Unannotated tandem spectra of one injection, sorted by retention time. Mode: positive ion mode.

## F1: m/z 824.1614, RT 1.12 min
'624.045': 5 | '623.043': 12 | '622.031': 100 | '621.924': 4 | '613.097': 4 |
'383.079': 4 | '204.139': 5 | '203.137': 30 | '203.051': 5 | '201.085': 4 |
'132.104': 8 | '132.090': 5

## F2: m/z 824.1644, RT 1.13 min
'624.051': 4 | '624.018': 4 | '623.044': 15 | '622.026': 100 | '375.191': 3 |
'344.178': 3 | '229.126': 3 | '204.137': 7 | '204.053': 3 | '203.141': 32 |
'203.056': 4 | '185.109': 3 | '157.132': 7 | '132.103': 17 | '104.073': 3

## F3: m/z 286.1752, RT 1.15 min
'215.138': 8 | '189.100': 5 | '181.098': 5 | '175.111': 6 | '172.157': 5 |
'154.103': 9 | '154.043': 15 | '154.027': 21 | '153.041': 100 | '153.016': 5 |
'152.057': 5 | '136.013': 17 | '115.087': 6 | '115.043': 6 | '111.014': 5 |
'110.084': 5 | '110.035': 10 | '98.060': 6

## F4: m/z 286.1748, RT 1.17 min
'215.140': 6 | '211.155': 5 | '176.018': 4 | '169.094': 5 | '157.095': 5 |
'156.075': 5 | '154.041': 7 | '154.021': 12 | '153.041': 100 | '147.113': 12 |
'132.085': 6 | '129.099': 7 | '123.022': 5 | '111.077': 10 | '111.031': 5 |
'110.035': 12 | '107.043': 5 | '84.085': 5

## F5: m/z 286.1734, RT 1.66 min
'255.151': 6 | '242.158': 6 | '189.127': 6 | '173.075': 7 | '171.088': 8 |
'157.065': 7 | '148.063': 7 | '137.062': 16 | '136.060': 100 | '129.103': 7 |
'126.054': 5 | '119.035': 10 | '113.047': 9 | '112.103': 6 | '112.051': 68 |
'110.079': 8 | '97.029': 6 | '96.984': 6

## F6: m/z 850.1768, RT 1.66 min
'363.141': 4 | '231.159': 13 | '230.151': 17 | '229.198': 11 | '229.156': 100 |
'229.098': 13 | '228.768': 4 | '183.149': 12

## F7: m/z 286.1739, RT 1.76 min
'244.176': 7 | '227.131': 6 | '226.119': 6 | '219.137': 8 | '195.073': 6 |
'186.137': 6 | '175.125': 7 | '169.133': 7 | '156.100': 7 | '137.064': 15 |
'136.064': 100 | '130.089': 8 | '130.048': 7 | '116.069': 9 | '112.051': 74 |
'110.072': 7 | '95.026': 7 | '94.038': 7

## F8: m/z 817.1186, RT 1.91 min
'644.021': 6 | '624.033': 4 | '623.032': 17 | '622.029': 100 | '621.940': 4 |
'203.136': 4 | '203.050': 4 | '197.097': 9 | '196.096': 89 | '195.098': 3 |
'180.075': 4 | '179.069': 36 | '179.027': 3 | '147.042': 3 | '137.057': 9 |
'136.076': 19

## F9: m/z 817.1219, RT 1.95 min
'623.022': 17 | '622.033': 100 | '621.769': 6 | '525.167': 5 | '485.249': 6 |
'444.132': 6 | '444.094': 6 | '197.096': 6 | '196.096': 63 | '196.056': 5 |
'179.070': 38 | '137.059': 14 | '136.076': 18 | '94.047': 6

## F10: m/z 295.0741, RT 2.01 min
'251.104': 4 | '175.118': 6 | '153.040': 11 | '152.055': 100 | '136.077': 4 |
'135.031': 13 | '130.086': 4 | '130.050': 4 | '129.104': 11 | '113.058': 6 |
'112.051': 70 | '111.070': 4 | '110.034': 6 | '107.051': 4 | '98.033': 8 |
'97.028': 19 | '95.023': 5 | '84.047': 8

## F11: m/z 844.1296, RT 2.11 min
'841.402': 3 | '641.704': 3 | '624.029': 5 | '623.040': 12 | '622.028': 100 |
'223.104': 14 | '221.030': 4 | '166.086': 5

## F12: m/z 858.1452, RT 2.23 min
'624.029': 10 | '623.052': 13 | '623.017': 16 | '622.031': 100 | '621.894': 8 |
'574.132': 6 | '559.285': 7 | '351.134': 5 | '275.097': 6 | '246.146': 6 |
'238.129': 11 | '237.119': 36 | '178.058': 6 | '168.099': 7 | '167.088': 6 |
'166.084': 30 | '166.060': 6 | '120.081': 7

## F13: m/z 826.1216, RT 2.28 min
'623.034': 16 | '622.029': 100 | '206.098': 3 | '205.096': 24 | '189.073': 5 |
'188.069': 51 | '146.059': 2

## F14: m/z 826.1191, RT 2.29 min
'624.033': 3 | '623.030': 15 | '622.030': 100 | '205.095': 21 | '189.072': 8 |
'188.069': 55 | '146.059': 2

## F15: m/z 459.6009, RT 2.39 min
'348.071': 33 | '330.072': 15 | '279.135': 16 | '259.096': 12 | '245.117': 17 |
'240.089': 12 | '227.110': 12 | '217.115': 19 | '215.141': 23 | '205.088': 12 |
'175.119': 12 | '173.136': 13 | '152.056': 79 | '137.065': 14 | '136.061': 87 |
'129.100': 24 | '112.050': 100 | '97.029': 14

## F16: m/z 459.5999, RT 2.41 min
'349.075': 6 | '348.067': 17 | '245.114': 12 | '232.080': 20 | '201.088': 12 |
'199.109': 8 | '193.050': 7 | '173.128': 7 | '173.090': 8 | '171.115': 8 |
'169.095': 8 | '153.056': 7 | '152.055': 100 | '136.062': 40 | '136.040': 7 |
'129.102': 12 | '112.050': 41 | '97.028': 22

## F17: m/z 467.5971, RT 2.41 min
'389.162': 9 | '361.172': 11 | '333.210': 7 | '234.142': 20 | '217.083': 12 |
'189.085': 44 | '187.110': 9 | '171.075': 10 | '156.076': 12 | '155.078': 10 |
'152.056': 100 | '147.078': 8 | '136.072': 9 | '135.034': 10 | '129.103': 8 |
'120.079': 12 | '112.053': 11 | '97.026': 20

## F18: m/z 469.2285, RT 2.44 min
'348.070': 15 | '291.035': 9 | '290.100': 10 | '285.160': 17 | '244.168': 9 |
'234.146': 17 | '227.108': 9 | '217.083': 21 | '209.094': 17 | '189.088': 37 |
'154.052': 14 | '153.061': 16 | '152.057': 100 | '150.078': 10 | '136.062': 88 |
'116.069': 9 | '112.051': 12 | '97.027': 15

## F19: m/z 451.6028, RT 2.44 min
'348.068': 5 | '330.213': 28 | '330.062': 7 | '302.197': 6 | '250.108': 5 |
'237.083': 4 | '227.143': 8 | '219.106': 5 | '217.127': 5 | '187.147': 5 |
'187.110': 6 | '173.125': 5 | '173.092': 8 | '136.061': 100 | '129.104': 9 |
'120.085': 5 | '112.050': 29 | '97.029': 6

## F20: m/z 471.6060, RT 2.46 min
'348.073': 15 | '330.065': 29 | '285.159': 11 | '260.122': 25 | '258.095': 9 |
'245.111': 29 | '244.130': 23 | '217.082': 15 | '189.087': 19 | '173.094': 31 |
'152.056': 100 | '147.074': 13 | '137.062': 11 | '136.064': 98 | '129.106': 10 |
'127.087': 19 | '120.079': 9 | '102.056': 10

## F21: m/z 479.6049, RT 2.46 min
'477.210': 98 | '330.053': 9 | '279.126': 10 | '248.142': 12 | '230.110': 11 |
'229.127': 10 | '226.118': 18 | '216.093': 10 | '215.135': 16 | '203.100': 11 |
'175.116': 42 | '174.054': 10 | '152.056': 100 | '147.074': 14 | '146.060': 11 |
'136.060': 32 | '101.073': 13 | '97.030': 20

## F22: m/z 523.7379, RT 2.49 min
'473.275': 13 | '403.218': 7 | '402.231': 29 | '374.123': 16 | '305.184': 11 |
'259.095': 8 | '246.074': 8 | '245.077': 53 | '241.083': 9 | '227.071': 9 |
'218.084': 10 | '217.082': 100 | '204.128': 11 | '201.085': 8 | '199.074': 13 |
'187.067': 7 | '181.059': 13 | '102.056': 12

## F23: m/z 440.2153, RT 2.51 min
'297.117': 16 | '267.111': 15 | '247.109': 21 | '240.133': 15 | '227.098': 16 |
'217.121': 24 | '199.105': 19 | '186.090': 27 | '169.095': 25 | '156.078': 100 |
'147.077': 18 | '143.116': 16 | '136.065': 29 | '130.056': 15 | '129.100': 21 |
'115.085': 19 | '110.072': 32 | '84.044': 18

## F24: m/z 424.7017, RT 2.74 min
'373.178': 20 | '343.206': 35 | '288.088': 19 | '272.173': 22 | '255.143': 36 |
'230.134': 15 | '227.110': 12 | '213.087': 13 | '201.125': 14 | '200.135': 16 |
'191.116': 15 | '175.119': 29 | '156.082': 15 | '147.113': 13 | '143.119': 15 |
'130.089': 20 | '129.100': 37 | '120.080': 100

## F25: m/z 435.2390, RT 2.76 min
'396.224': 15 | '358.210': 16 | '341.185': 10 | '325.190': 22 | '282.181': 10 |
'244.164': 38 | '231.097': 47 | '226.156': 14 | '213.086': 9 | '211.142': 12 |
'204.105': 9 | '203.101': 100 | '185.093': 26 | '173.092': 10 | '169.098': 11 |
'141.100': 11 | '140.071': 17 | '129.101': 14

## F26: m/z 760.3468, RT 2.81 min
'758.448': 24 | '758.389': 30 | '751.852': 17 | '751.348': 20 | '669.330': 24 |
'568.267': 30 | '478.303': 17 | '478.242': 34 | '454.232': 50 | '377.219': 54 |
'326.173': 100 | '326.132': 19 | '249.107': 59 | '230.148': 19 | '213.087': 32 |
'185.087': 21 | '129.106': 39 | '129.085': 16

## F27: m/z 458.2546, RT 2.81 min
'254.149': 12 | '227.107': 19 | '214.150': 13 | '212.060': 19 | '201.119': 12 |
'197.128': 21 | '187.105': 100 | '184.070': 24 | '181.103': 14 | '171.110': 31 |
'155.084': 14 | '143.119': 43 | '141.099': 11 | '130.049': 12 | '129.102': 28 |
'116.072': 14 | '110.071': 28 | '86.100': 11

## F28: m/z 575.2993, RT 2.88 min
'333.208': 11 | '300.189': 7 | '243.126': 15 | '235.150': 6 | '234.128': 10 |
'217.075': 11 | '215.139': 22 | '214.157': 10 | '213.156': 50 | '189.081': 12 |
'187.109': 11 | '186.167': 18 | '185.161': 100 | '147.112': 7 | '147.077': 13 |
'129.094': 6 | '102.054': 7 | '86.094': 11

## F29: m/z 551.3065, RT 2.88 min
'541.291': 17 | '479.272': 18 | '413.171': 31 | '408.233': 18 | '342.131': 57 |
'337.189': 25 | '311.167': 17 | '241.085': 40 | '240.135': 100 | '199.072': 25 |
'169.137': 17 | '169.094': 69 | '141.101': 33 | '136.075': 17 | '130.049': 20 |
'129.100': 48 | '102.051': 26 | '86.096': 18

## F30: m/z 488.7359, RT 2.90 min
'458.234': 15 | '344.209': 7 | '343.207': 26 | '277.125': 5 | '276.133': 25 |
'272.170': 9 | '256.151': 5 | '255.144': 18 | '229.151': 6 | '219.113': 8 |
'212.139': 5 | '205.097': 10 | '191.121': 8 | '177.101': 13 | '175.119': 8 |
'129.065': 11 | '121.081': 10 | '120.078': 100

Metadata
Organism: Mus musculus
Instrument: maXis
Material: duodenum
Treatment: gavage of phenylalanocholic, leucocholic and tyrosocholic acid mix
Method: C18 reverse phase, ESI positive, maXis Impact HD
Health: healthy
Background: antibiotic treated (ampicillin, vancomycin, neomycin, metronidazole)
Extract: methanol-water (7:3)
Study: Antibiotic Mice All Tissue
